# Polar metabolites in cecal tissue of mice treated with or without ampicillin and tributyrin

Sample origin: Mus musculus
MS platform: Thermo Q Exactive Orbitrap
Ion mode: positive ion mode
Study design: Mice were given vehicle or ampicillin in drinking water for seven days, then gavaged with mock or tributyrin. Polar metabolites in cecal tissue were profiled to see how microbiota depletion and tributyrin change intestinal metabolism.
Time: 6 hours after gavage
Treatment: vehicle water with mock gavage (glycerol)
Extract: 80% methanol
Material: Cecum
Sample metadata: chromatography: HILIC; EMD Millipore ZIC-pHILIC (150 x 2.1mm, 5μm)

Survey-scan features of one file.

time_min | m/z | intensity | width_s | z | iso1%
2.05 | 724.608 | 9.0e5 | 12 | 1 | 59
2.05 | 698.591 | 8.6e5 | 12 | 1 | 47
2.05 | 722.592 | 8.5e5 | 12 | 1 | 56
2.05 | 694.561 | 8.2e5 | 11 | 1 | 57
2.05 | 593.515 | 8.2e5 | 9 | - | -
2.05 | 648.519 | 8.1e5 | 12 | - | -
2.05 | 491.373 | 8.0e5 | 12 | - | -
2.05 | 587.467 | 8.0e5 | 12 | - | -
2.05 | 710.555 | 7.7e5 | 11 | - | -
2.05 | 841.691 | 7.6e5 | 11 | 1 | 40
2.05 | 694.597 | 7.3e5 | 12 | - | -
2.05 | 862.749 | 7.3e5 | 12 | - | -
2.05 | 782.649 | 7.1e5 | 13 | 1 | 50
2.05 | 664.514 | 6.7e5 | 12 | - | -
2.05 | 742.640 | 6.6e5 | 11 | - | -
2.05 | 812.658 | 6.4e5 | 11 | 1 | 80
2.05 | 678.331 | 6.1e5 | 12 | - | -
2.08 | 429.373 | 6.2e5 | 11 | 1 | 31
2.08 | 654.332 | 5.5e7 | 12 | 1 | 37
2.08 | 637.305 | 3.3e7 | 12 | 1 | 36
2.08 | 680.582 | 2.1e7 | 12 | 1 | 47
2.08 | 652.551 | 1.1e7 | 12 | 1 | 42
2.08 | 636.556 | 1.1e7 | 11 | 1 | 41
2.08 | 531.274 | 9.8e6 | 12 | 1 | 37
2.08 | 610.540 | 9.7e6 | 11 | 1 | 41
2.08 | 634.540 | 9.6e6 | 11 | 1 | 40
2.08 | 678.566 | 8.5e6 | 12 | 1 | 46
2.08 | 654.566 | 6.7e6 | 12 | 1 | 39
2.08 | 668.546 | 5.7e6 | 12 | 1 | 46
2.08 | 617.514 | 5.2e6 | 12 | 1 | 42
2.08 | 548.301 | 5.1e6 | 12 | 1 | 37
2.08 | 575.503 | 4.8e6 | 14 | 1 | 39
2.08 | 642.531 | 4.8e6 | 11 | 1 | 46
2.08 | 608.525 | 4.5e6 | 11 | 1 | 37
2.08 | 615.498 | 4.3e6 | 12 | 1 | 42
2.08 | 591.498 | 4.2e6 | 11 | 1 | 36
2.08 | 666.530 | 3.9e6 | 12 | 1 | 44
2.08 | 638.572 | 3.4e6 | 11 | 1 | 40
2.08 | 626.536 | 3.3e6 | 12 | 1 | 63
2.08 | 601.519 | 3.1e6 | 14 | 1 | 38
2.08 | 607.493 | 2.9e6 | 12 | 1 | 45
2.08 | 714.605 | 2.7e6 | 30 | 1 | 50
2.08 | 631.493 | 2.7e6 | 12 | 1 | 44
2.08 | 599.504 | 2.2e6 | 14 | 1 | 30
2.08 | 624.520 | 2.0e6 | 12 | 1 | 53
2.08 | 684.539 | 2.0e6 | 12 | 1 | 54
2.08 | 467.373 | 1.9e6 | 12 | 1 | 27
2.08 | 613.483 | 1.9e6 | 12 | 1 | 38
2.08 | 670.561 | 1.9e6 | 11 | 1 | 41
2.08 | 696.577 | 1.9e6 | 12 | 1 | 52
2.08 | 612.556 | 1.8e6 | 11 | 1 | 35
2.08 | 538.520 | 1.8e6 | 7 | 1 | 39
2.08 | 573.488 | 1.7e6 | 12 | 1 | 41
2.08 | 632.525 | 1.7e6 | 11 | - | -
2.08 | 662.571 | 1.7e6 | 11 | 1 | 37
2.08 | 682.524 | 1.6e6 | 11 | 1 | 50
2.08 | 619.529 | 1.6e6 | 11 | 1 | 51
2.08 | 605.477 | 1.4e6 | 12 | 1 | 33
2.08 | 640.515 | 1.4e6 | 12 | - | -
2.08 | 520.509 | 1.4e6 | 9 | 1 | 44
2.08 | 582.509 | 1.4e6 | 11 | 1 | 38
2.08 | 853.728 | 1.4e6 | 12 | 1 | 45
2.08 | 732.613 | 1.2e6 | 12 | 1 | 40
2.08 | 629.478 | 1.2e6 | 12 | 1 | 41
2.08 | 698.524 | 1.1e6 | 12 | 1 | 39
2.08 | 698.495 | 1.1e6 | 11 | 1 | 41
2.08 | 658.523 | 1.0e6 | 11 | 1 | 56
2.08 | 549.488 | 1.0e6 | 12 | - | -
2.08 | 493.389 | 1.0e6 | 11 | 1 | 35
2.08 | 641.518 | 9.6e5 | 12 | - | -
2.08 | 445.368 | 9.6e5 | 9 | - | -
2.08 | 734.629 | 9.2e5 | 12 | 1 | 51
2.08 | 740.602 | 9.2e5 | 12 | 1 | 62
2.08 | 674.462 | 9.1e5 | 11 | 1 | 55
2.08 | 507.404 | 8.7e5 | 12 | - | -
2.08 | 547.472 | 8.3e5 | 12 | 1 | 41
2.08 | 551.503 | 8.2e5 | 9 | - | -
2.08 | 713.609 | 7.9e5 | 11 | - | -
2.08 | 661.537 | 7.9e5 | 9 | - | -
2.08 | 645.472 | 7.7e5 | 12 | - | -
2.08 | 864.763 | 7.5e5 | 12 | 1 | 49
2.08 | 714.514 | 7.2e5 | 11 | - | -
2.08 | 658.543 | 7.0e5 | 12 | - | -
2.08 | 660.579 | 7.0e5 | 11 | - | -
2.08 | 653.441 | 6.6e5 | 9 | - | -
2.08 | 480.278 | 6.4e5 | 9 | - | -
2.08 | 533.420 | 6.2e5 | 11 | - | -
2.08 | 730.599 | 6.1e5 | 12 | - | -
2.08 | 528.427 | 6.1e5 | 7 | - | -
2.08 | 855.741 | 6.0e5 | 12 | 1 | 45
2.08 | 502.348 | 5.9e5 | 14 | 2 | 75
2.11 | 338.342 | 1.2e7 | 9 | 1 | 24
2.11 | 226.180 | 3.1e6 | 11 | 1 | 14
2.11 | 228.196 | 2.7e6 | 12 | 1 | 13
2.11 | 244.191 | 1.4e6 | 11 | 1 | 15
2.11 | 313.143 | 9.7e5 | 14 | 1 | 23
2.11 | 590.426 | 1.4e7 | 12 | 1 | 37
2.11 | 634.452 | 1.3e7 | 14 | 1 | 35
2.11 | 546.400 | 1.3e7 | 14 | 1 | 33
2.11 | 678.478 | 1.1e7 | 14 | 1 | 45
2.11 | 502.374 | 1.0e7 | 14 | 1 | 30
2.11 | 722.505 | 9.4e6 | 12 | 1 | 36
2.11 | 458.347 | 7.3e6 | 14 | 1 | 28
2.11 | 810.558 | 4.1e6 | 7 | 1 | 49
2.11 | 675.676 | 3.6e6 | 7 | 1 | 51
2.11 | 854.581 | 2.4e6 | 14 | 1 | 44
2.11 | 458.420 | 1.1e6 | 12 | 1 | 34
2.11 | 584.525 | 1.1e6 | 7 | - | -
2.11 | 560.416 | 8.5e5 | 11 | - | -
2.11 | 480.335 | 8.4e5 | 14 | 2 | 60
2.11 | 648.467 | 7.3e5 | 16 | - | -
2.11 | 604.442 | 7.1e5 | 12 | - | -
2.11 | 524.361 | 6.4e5 | 14 | - | -
2.11 | 441.321 | 5.9e5 | 14 | - | -
2.14 | 393.286 | 1.7e7 | 16 | 1 | 22
2.14 | 376.259 | 2.8e6 | 16 | 1 | 22
2.14 | 355.284 | 1.9e6 | 16 | 1 | 24
2.14 | 336.326 | 1.1e6 | 14 | 1 | 25
2.14 | 414.322 | 9.6e5 | 16 | 1 | 25
2.14 | 352.321 | 7.1e5 | 12 | 1 | 21
2.14 | 376.342 | 6.7e5 | 12 | 1 | 23
2.14 | 370.295 | 6.0e5 | 16 | 1 | 25
2.14 | 387.311 | 6.0e5 | 12 | - | -
2.14 | 766.534 | 6.6e6 | 27 | 1 | 50
2.14 | 450.379 | 1.5e6 | 12 | 1 | 27
2.14 | 858.598 | 1.2e6 | 18 | - | -
2.14 | 797.627 | 1.1e6 | 30 | - | -
2.14 | 822.637 | 1.0e6 | 27 | - | -
2.14 | 458.323 | 7.1e5 | 12 | 2 | 51
2.14 | 770.502 | 6.1e5 | 12 | - | -
2.16 | 415.211 | 2.0e7 | 14 | 1 | 26
2.16 | 432.238 | 1.1e7 | 14 | 1 | 27
2.16 | 390.321 | 2.6e6 | 14 | 1 | 22
2.16 | 119.085 | 2.0e6 | 12 | - | -
2.16 | 373.295 | 1.6e6 | 14 | 1 | 23
2.16 | 422.348 | 1.2e6 | 12 | 1 | 24
2.16 | 281.138 | 1.0e6 | 14 | 1 | 20
2.16 | 331.284 | 8.8e5 | 14 | 1 | 21
2.16 | 135.080 | 7.2e5 | 12 | 1 | 11
2.16 | 348.311 | 7.2e5 | 14 | 1 | 22
2.17 | 833.588 | 4.5e6 | 19 | - | -
2.17 | 837.618 | 4.3e6 | 21 | - | -
2.17 | 795.608 | 1.9e6 | 19 | - | -
2.17 | 793.593 | 1.5e6 | 19 | - | -
2.17 | 818.605 | 1.4e6 | 12 | 1 | 52
2.17 | 820.620 | 1.4e6 | 16 | - | -
2.17 | 862.631 | 1.3e6 | 21 | 1 | 75
2.17 | 864.646 | 9.8e5 | 19 | 1 | 49
2.17 | 850.667 | 5.9e5 | 18 | - | -
2.20 | 453.167 | 1.1e6 | 9 | - | -
2.20 | 823.603 | 8.0e5 | 16 | - | -
2.20 | 861.619 | 7.2e5 | 12 | - | -
2.20 | 823.641 | 6.2e5 | 19 | - | -
2.22 | 353.269 | 2.5e6 | 16 | 1 | 21
2.22 | 369.264 | 1.3e6 | 16 | 1 | 25
2.22 | 351.253 | 1.2e6 | 16 | - | -
2.23 | 796.622 | 1.9e6 | 30 | - | -
2.23 | 856.584 | 1.1e6 | 18 | 1 | 62
2.23 | 820.584 | 8.0e5 | 19 | 1 | 62
2.25 | 404.301 | 1.3e6 | 16 | 1 | 23
2.26 | 834.600 | 1.9e7 | 21 | 1 | 58
2.26 | 832.584 | 8.3e6 | 19 | - | -
2.26 | 830.569 | 5.3e6 | 19 | 1 | 63
2.26 | 792.552 | 4.2e6 | 23 | 1 | 57
2.26 | 794.605 | 4.2e6 | 19 | - | -
2.26 | 764.522 | 3.7e6 | 23 | 1 | 49
2.26 | 766.573 | 3.3e6 | 23 | 1 | 49
2.26 | 768.589 | 3.3e6 | 27 | 1 | 51
2.26 | 748.527 | 3.0e6 | 21 | 1 | 41
2.26 | 792.589 | 2.8e6 | 19 | - | -
2.26 | 790.536 | 2.2e6 | 16 | 1 | 48
2.26 | 776.557 | 1.9e6 | 21 | 1 | 46
2.26 | 800.614 | 1.6e6 | 21 | 1 | 38
2.26 | 754.573 | 1.4e6 | 32 | - | -
2.26 | 860.616 | 1.4e6 | 18 | - | -
2.26 | 822.600 | 1.4e6 | 21 | - | -
2.26 | 774.541 | 1.3e6 | 14 | - | -
2.26 | 780.587 | 1.1e6 | 32 | 1 | 44
2.26 | 866.661 | 6.9e5 | 19 | - | -
2.26 | 821.624 | 6.8e5 | 16 | - | -
2.26 | 859.602 | 6.6e5 | 14 | - | -
2.29 | 786.599 | 1.5e8 | 28 | 1 | 48
2.29 | 784.583 | 1.1e8 | 25 | 1 | 45
2.29 | 782.568 | 1.1e8 | 27 | 1 | 46
2.29 | 810.599 | 7.5e7 | 21 | 1 | 49
2.29 | 808.583 | 4.3e7 | 21 | 1 | 50
2.29 | 806.568 | 3.8e7 | 21 | 1 | 52
2.29 | 780.553 | 1.6e7 | 25 | 1 | 51
2.29 | 768.552 | 1.0e7 | 27 | 1 | 52
2.29 | 838.630 | 4.7e6 | 21 | 1 | 56
2.29 | 686.574 | 4.7e6 | 27 | 1 | 37
2.29 | 804.553 | 3.2e6 | 18 | 1 | 45
2.29 | 750.542 | 3.2e6 | 23 | 1 | 51
2.29 | 752.558 | 2.8e6 | 30 | 1 | 56
2.29 | 796.583 | 2.6e6 | 23 | 1 | 53
2.29 | 798.599 | 1.8e6 | 23 | - | -
2.29 | 778.573 | 1.7e6 | 23 | 1 | 65
2.29 | 770.604 | 1.4e6 | 23 | 1 | 53
2.29 | 824.652 | 1.2e6 | 25 | - | -
2.29 | 685.577 | 1.2e6 | 25 | - | -
